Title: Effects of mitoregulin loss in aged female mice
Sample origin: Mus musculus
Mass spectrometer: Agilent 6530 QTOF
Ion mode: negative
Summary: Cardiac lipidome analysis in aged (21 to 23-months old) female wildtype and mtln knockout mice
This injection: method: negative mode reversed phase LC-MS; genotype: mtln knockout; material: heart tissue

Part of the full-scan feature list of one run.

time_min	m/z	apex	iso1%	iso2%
0.41	448.6	3.6e2	-	-
0.55	355.9	2.8e2	-	-
0.57	352.7	2.9e2	-	-
0.72	150.0	2.6e2	-	-
0.74	371.0	5.4e2	-	-
0.78	391.1	5.4e2	-	-
0.78	273.1	3.0e2	-	-
0.78	287.0	2.8e2	-	-
0.79	209.1	4.1e2	-	-
0.79	118.1	2.8e2	-	-
0.80	119.0	4.7e2	-	-
0.80	267.1	4.3e2	-	-
0.80	208.0	4.2e2	-	-
0.80	157.0	3.9e2	-	-
0.80	225.1	3.7e2	-	-
0.80	283.1	3.2e2	-	-
0.80	239.1	3.2e2	-	-
0.80	201.0	3.1e2	-	-
0.81	812.5	5.1e2	-	-
0.81	242.1	3.4e2	-	-
0.81	583.4	3.3e2	-	-
0.83	673.4	3.9e2	-	-
0.83	173.0	3.6e2	-	-
0.84	103.0	3.8e2	-	-
0.84	219.0	3.6e2	-	-
0.85	387.2	4.8e2	-	-
0.85	129.0	4.0e2	-	-
0.85	137.0	3.8e2	-	-
0.85	508.2	3.2e2	-	-
0.86	121.0	4.3e2	-	-
0.87	164.0	4.3e2	-	-
0.88	461.2	2.7e2	-	-
0.90	1239.7	3.2e2	-	-
1.03	502.2	2.7e2	-	-
1.10	193.1	4.0e2	-	-
1.11	269.1	5.2e2	-	-
1.12	503.2	3.9e2	-	-
1.12	381.1	3.3e2	-	-
1.12	342.1	3.3e2	-	-
1.13	424.2	5.3e2	-	-
1.13	282.2	4.1e2	-	-
1.13	253.1	3.7e2	-	-
1.13	150.0	3.0e2	-	-
1.13	1095.7	2.9e2	-	-
1.15	1378.9	4.8e2	-	-
1.15	228.2	4.3e2	-	-
1.15	125.0	3.9e2	-	-
1.15	347.2	2.6e2	-	-
1.16	221.1	3.3e2	-	-
1.16	223.1	3.2e2	-	-
1.17	126.0	4.9e2	-	-
1.17	389.2	4.7e2	-	-
1.17	490.2	3.4e2	-	-
1.18	179.1	4.5e2	-	-
1.18	266.1	3.6e2	-	-
1.18	164.0	3.3e2	-	-
1.18	241.1	2.7e2	-	-
1.19	187.1	4.0e2	-	-
1.19	1379.9	3.6e2	-	-
1.20	244.2	2.8e2	-	-
1.22	239.1	4.3e2	-	-
1.23	465.2	4.6e2	-	-
1.23	213.1	4.0e2	-	-
1.23	470.4	3.9e2	-	-
1.24	299.1	2.8e2	-	-
1.24	912.5	2.6e2	-	-
1.29	443.3	2.8e2	-	-
1.30	499.4	3.9e2	-	-
1.30	445.2	3.3e2	-	-
1.34	581.3	4.0e2	-	-
1.35	1492.9	2.7e2	-	-
1.38	535.2	4.0e2	-	-
1.41	225.2	3.1e2	-	-
1.42	363.2	4.5e2	-	-
1.42	310.2	3.8e2	-	-
1.42	313.2	2.9e2	-	-
1.43	457.3	3.9e2	-	-
1.45	430.3	3.9e2	-	-
1.47	317.2	4.4e2	-	-
1.48	484.3	3.9e2	-	-
1.48	414.3	2.8e2	-	-
1.62	353.2	4.6e2	-	-
1.64	386.2	4.7e2	-	-
1.68	537.1	3.7e2	-	-
1.68	507.3	3.2e2	-	-
1.68	473.3	3.0e2	-	-
1.68	150.0	2.3e2	-	-
1.69	304.2	3.2e2	-	-
1.79	233.2	4.2e2	-	-
1.80	326.2	5.2e2	-	-
1.84	269.2	4.2e2	-	-
1.87	221.2	3.3e2	-	-
1.90	253.2	2.8e2	-	-
1.95	589.3	4.5e2	-	-
1.95	362.2	3.6e2	-	-
2.00	307.1	2.9e2	-	-
2.07	367.2	3.2e2	-	-
2.09	318.7	4.8e2	-	-
2.10	325.2	2.3e2	-	-
2.13	144.1	4.3e2	-	-
2.13	188.1	3.2e2	-	-
2.14	388.3	3.4e2	-	-
2.24	340.2	2.6e2	-	-
2.28	591.3	4.1e2	-	-
2.31	297.2	3.2e2	-	-
2.33	622.3	3.4e2	-	-
2.34	623.3	4.2e2	-	-
2.34	242.2	3.3e2	-	-
2.37	543.3	2.8e2	-	-
2.40	1035.7	4.3e2	-	-
2.40	583.3	3.9e2	-	-
2.47	453.3	3.3e2	-	-
2.63	297.2	5.2e2	-	-
2.72	188.1	4.1e2	-	-
2.72	327.3	3.2e2	-	-
2.72	282.3	2.8e2	-	-
2.82	318.7	4.1e2	-	-
2.89	390.3	5.1e2	-	-
2.96	437.2	3.5e2	-	-
3.08	462.3	4.7e2	-	-
3.50	150.0	2.4e2	-	-
3.51	636.3	4.3e2	-	-
3.59	472.4	5.1e2	-	-
3.61	144.1	3.9e2	-	-
3.62	449.3	5.4e2	-	-
3.67	564.3	4.5e2	-	-
3.69	673.3	4.8e2	-	-
3.69	473.3	3.1e2	-	-
3.69	318.7	2.5e2	-	-
3.75	691.4	3.0e2	-	-
3.76	783.3	3.2e2	-	-
3.79	653.4	5.1e2	-	-
3.83	318.7	2.6e2	-	-
3.88	467.3	4.8e2	-	-
3.89	367.2	4.8e2	-	-
3.89	473.3	3.4e2	-	-
3.89	124.0	3.3e2	-	-
3.91	311.2	3.4e2	-	-
3.94	325.2	3.7e2	-	-
4.00	373.2	3.9e2	-	-
4.02	100.9	3.5e2	-	-
4.04	124.0	3.8e2	-	-
4.04	680.3	3.8e2	-	-
4.07	380.7	3.0e2	-	-
4.08	477.3	2.8e2	-	-
4.08	726.3	2.8e2	-	-
4.09	445.2	3.2e2	-	-
4.12	331.2	3.6e2	-	-
4.13	463.3	3.9e2	-	-
4.14	459.2	3.8e2	-	-
4.20	329.2	3.7e2	-	-
4.24	372.3	4.7e2	-	-
4.24	510.4	3.5e2	-	-
4.25	375.2	3.6e2	-	-
4.28	596.4	5.1e2	-	-
4.28	635.4	3.4e2	-	-
4.28	380.7	3.2e2	-	-
4.37	450.2	4.3e2	-	-
4.38	581.3	5.3e2	-	-
4.38	276.8	3.2e2	-	-
4.40	533.3	4.5e2	-	-
4.40	299.3	4.2e2	-	-
4.40	374.3	4.0e2	-	-
4.40	594.5	3.5e2	-	-
4.41	367.2	4.6e2	-	-
4.41	323.2	4.6e2	-	-
4.41	437.3	4.4e2	-	-
4.41	265.1	3.8e2	-	-
4.43	533.5	3.7e2	-	-
4.43	820.5	3.3e2	-	-
4.43	854.5	3.1e2	-	-
4.43	419.3	2.6e2	-	-
4.44	838.5	4.0e2	-	-
4.44	485.3	3.8e2	-	-
4.45	473.3	4.9e2	-	-
4.45	585.3	4.3e2	-	-
4.45	449.3	2.9e2	-	-
4.46	481.3	4.2e2	-	-
4.49	581.3	4.7e2	-	-
4.49	410.3	4.2e2	-	-
4.49	100.9	3.9e2	-	-
4.51	446.3	4.0e2	-	-
4.51	875.5	3.2e2	-	-
4.56	722.6	4.7e2	-	-
4.56	564.3	4.3e2	-	-
4.66	641.1	2.9e2	-	-
4.69	760.4	4.1e2	-	-
4.69	735.3	3.5e2	-	-
4.72	568.4	2.9e2	-	-
4.75	380.7	2.4e2	-	-
4.76	276.8	3.5e2	-	-
4.81	269.2	4.1e2	-	-
4.86	318.7	3.4e2	-	-
4.94	815.5	4.7e2	-	-
4.96	624.4	3.0e2	-	-
5.17	870.7	4.4e2	-	-
5.20	628.5	3.6e2	-	-
5.21	351.3	3.1e2	-	-
5.21	449.3	2.6e2	-	-
5.22	1023.6	3.5e2	-	-
5.23	100.9	3.5e2	-	-
5.23	473.3	3.3e2	-	-
5.31	863.5	2.5e2	-	-
5.34	870.5	3.9e2	-	-
5.40	978.6	3.4e2	-	-
5.46	866.6	4.6e2	-	-
5.52	553.2	5.0e2	-	-
5.52	820.5	4.5e2	-	-
5.54	868.5	4.9e2	-	-
5.56	663.1	4.7e2	-	-
5.60	846.5	4.7e2	63	-
5.63	894.6	4.4e2	-	-
5.67	677.4	3.2e2	-	-
5.71	869.5	3.0e2	-	-
5.72	239.1	4.9e2	-	-
5.72	165.0	3.9e2	-	-
5.72	501.2	3.4e2	-	-
5.74	817.5	4.5e2	-	-
5.75	663.1	4.3e2	-	-
5.75	795.5	4.1e2	-	-
5.78	811.4	4.9e2	-	-
5.78	652.5	4.3e2	-	-
5.78	808.5	4.1e2	-	-
5.80	866.6	4.6e2	-	-
5.80	857.5	3.6e2	-	-
5.84	449.3	5.3e2	-	-
5.84	846.5	3.1e2	-	-
5.86	440.4	4.7e2	-	-
5.87	445.2	3.3e2	-	-
5.90	798.5	4.0e2	-	-
5.91	938.6	2.3e2	-	-
5.92	492.4	2.9e2	-	-
5.94	409.3	4.0e2	-	-
5.94	899.6	3.1e2	-	-
5.95	875.6	2.3e2	-	-
5.98	971.6	4.8e2	-	-
6.00	705.4	3.1e2	-	-
6.03	856.5	3.7e2	-	-
6.04	749.5	2.6e2	-	-
6.08	907.5	4.6e2	-	-
6.11	810.5	4.7e2	71	-
6.12	1205.7	3.7e2	89	-
6.13	661.3	4.7e2	-	-
6.13	1243.7	3.4e2	-	-
6.13	916.5	3.3e2	-	-
6.20	736.5	4.4e2	-	-
6.23	1135.7	4.1e2	-	-
6.23	832.5	2.5e2	-	-
6.27	797.5	4.4e2	-	-
6.27	1590.0	3.9e2	95	-
6.30	816.5	3.0e2	-	-
6.31	819.5	3.3e2	-	-
6.33	765.6	3.3e2	-	-
6.37	449.3	3.0e2	-	-
6.38	832.5	5.3e2	-	-
6.40	239.1	5.2e2	-	-
6.49	970.7	4.3e2	81	-
6.50	778.6	2.9e2	-	-
6.58	894.6	4.4e2	-	-
6.61	832.5	3.4e2	-	-
6.62	808.5	3.1e2	-	-
6.63	377.3	2.9e2	-	-
6.64	784.5	3.7e2	-	-
6.67	926.6	4.6e2	66	-
6.67	1179.7	3.3e2	-	-
6.68	810.6	2.7e2	-	-
6.69	866.6	4.5e2	-	-
6.71	734.5	4.0e2	-	-
6.71	919.6	3.4e2	-	-
6.75	1546.1	3.2e2	96	-
6.76	137.3	4.3e2	-	-
6.76	235.8	4.1e2	-	-
6.76	806.5	3.2e2	-	-
6.76	235.6	3.1e2	-	-
6.77	236.0	4.5e2	-	-
6.77	235.7	4.1e2	-	-
6.77	137.2	3.4e2	-	-
6.78	969.6	3.6e2	-	-
6.87	694.5	4.6e2	-	-
6.87	743.6	3.1e2	-	-
6.88	908.6	4.9e2	-	-
6.88	752.5	4.9e2	-	-
6.88	817.5	4.6e2	-	-
6.88	736.5	4.3e2	-	-
6.88	866.5	4.2e2	-	-
6.88	311.2	4.0e2	-	-
6.88	875.6	3.2e2	-	-
6.88	925.6	3.1e2	-	-
6.89	769.5	5.0e2	-	-
6.89	819.5	4.8e2	70	-
6.89	1319.7	3.6e2	-	-
6.90	1001.7	5.4e2	61	-
6.90	848.6	4.2e2	-	-
6.90	325.2	3.7e2	-	-
6.90	491.4	3.0e2	-	-
6.91	862.6	3.6e2	-	-
6.94	643.3	4.8e2	-	-
6.94	1015.7	4.5e2	-	-
6.94	113.0	4.3e2	-	-
6.94	661.4	4.2e2	-	-
6.95	631.3	4.0e2	-	-
6.95	569.3	3.8e2	-	-
6.96	894.6	4.2e2	-	-
6.96	1616.1	3.0e2	-	-
7.02	744.5	3.1e2	-	-
7.02	831.5	2.9e2	-	-
7.03	848.5	2.7e2	-	-
7.06	832.5	4.1e2	-	-
7.09	1642.1	5.0e2	113	-
7.10	744.6	5.1e2	-	-
7.13	908.6	4.7e2	56	-
7.15	870.5	3.5e2	-	-
7.19	1622.1	3.6e2	113	-
7.19	934.6	2.8e2	-	-
7.20	1618.1	4.4e2	94	-
7.21	688.5	3.5e2	-	-
7.22	1613.2	3.3e2	-	-
7.23	799.5	5.0e2	-	-
7.23	1620.1	4.1e2	100	-
7.23	794.5	3.7e2	-	-
7.23	1522.1	3.2e2	105	-
7.26	904.6	3.0e2	-	-
7.26	819.5	2.4e2	-	-
7.27	301.2	5.2e2	-	-
7.27	824.5	4.5e2	-	-
7.27	113.0	3.3e2	-	-
7.27	699.5	2.8e2	-	-
7.28	823.5	3.8e2	-	-
7.28	1132.8	3.3e2	-	-
7.28	742.5	3.1e2	-	-
7.28	492.4	2.8e2	-	-
7.29	635.4	4.8e2	-	-
7.32	1557.1	3.1e2	-	-
7.33	1517.1	3.9e2	97	-
7.34	736.5	3.4e2	-	-
7.39	1536.0	3.6e2	-	-
7.40	1553.1	4.2e2	-	-
7.40	760.5	3.1e2	-	-
7.42	1542.1	4.1e2	82	-
7.44	899.6	5.3e2	-	-
7.44	974.7	4.2e2	-	-
7.44	875.4	3.2e2	-	-
7.46	568.5	4.2e2	-	-
7.46	1564.1	3.2e2	92	-
7.46	1568.1	2.7e2	-	-
7.48	1173.8	5.2e2	89	-
7.49	900.5	4.9e2	-	-
7.49	1578.1	2.7e2	-	-
7.54	443.2	4.6e2	-	-
7.54	874.6	3.9e2	-	-
7.54	113.0	3.6e2	-	-
7.54	751.5	2.6e2	-	-
7.57	1580.1	3.5e2	104	-
7.59	1598.1	5.0e2	90	-
7.60	819.6	4.6e2	-	-
7.60	870.6	4.2e2	-	-
7.61	1688.2	3.1e2	-	-
7.64	895.6	3.5e2	-	-
7.67	1624.1	3.2e2	-	-
7.68	1456.1	3.2e2	-	-
7.72	846.5	3.3e2	-	-
7.72	1087.7	2.9e2	-	-
7.74	797.6	3.1e2	-	-
7.75	874.6	3.8e2	-	-
7.77	866.6	4.2e2	-	-
7.77	1535.1	3.4e2	-	-
7.77	744.6	2.9e2	-	-
7.79	839.6	4.7e2	-	-
7.79	863.6	3.8e2	83	-
7.79	1561.2	3.5e2	109	-
7.79	876.6	3.1e2	-	-
7.79	587.3	3.0e2	-	-
7.80	827.6	4.8e2	-	-
7.81	862.6	3.3e2	-	-
7.83	1688.2	5.1e2	112	-
7.84	922.6	5.0e2	-	-
7.89	928.6	4.0e2	-	-
7.91	1328.0	4.8e2	-	-
7.92	1597.1	2.4e2	-	-
7.93	918.4	2.4e2	-	-
7.94	1567.1	3.8e2	99	-
7.94	786.5	3.2e2	-	-
7.96	859.5	5.2e2	-	-
7.96	1540.1	3.5e2	-	-
7.97	700.5	3.6e2	-	-
7.98	1667.2	3.3e2	-	-
8.00	722.5	2.8e2	-	-
8.02	836.6	3.1e2	-	-
8.02	1642.2	3.0e2	-	-
8.03	726.5	4.0e2	-	-
8.05	876.6	2.9e2	-	-
8.05	874.6	2.8e2	-	-
8.07	625.5	3.8e2	-	-
8.11	1511.1	3.4e2	-	-
8.12	1600.1	3.7e2	95	-
8.12	1572.1	2.8e2	92	-
8.12	780.6	2.8e2	-	-
8.13	840.6	4.1e2	-	-
8.15	1586.1	3.1e2	-	-
8.18	869.6	3.1e2	-	-
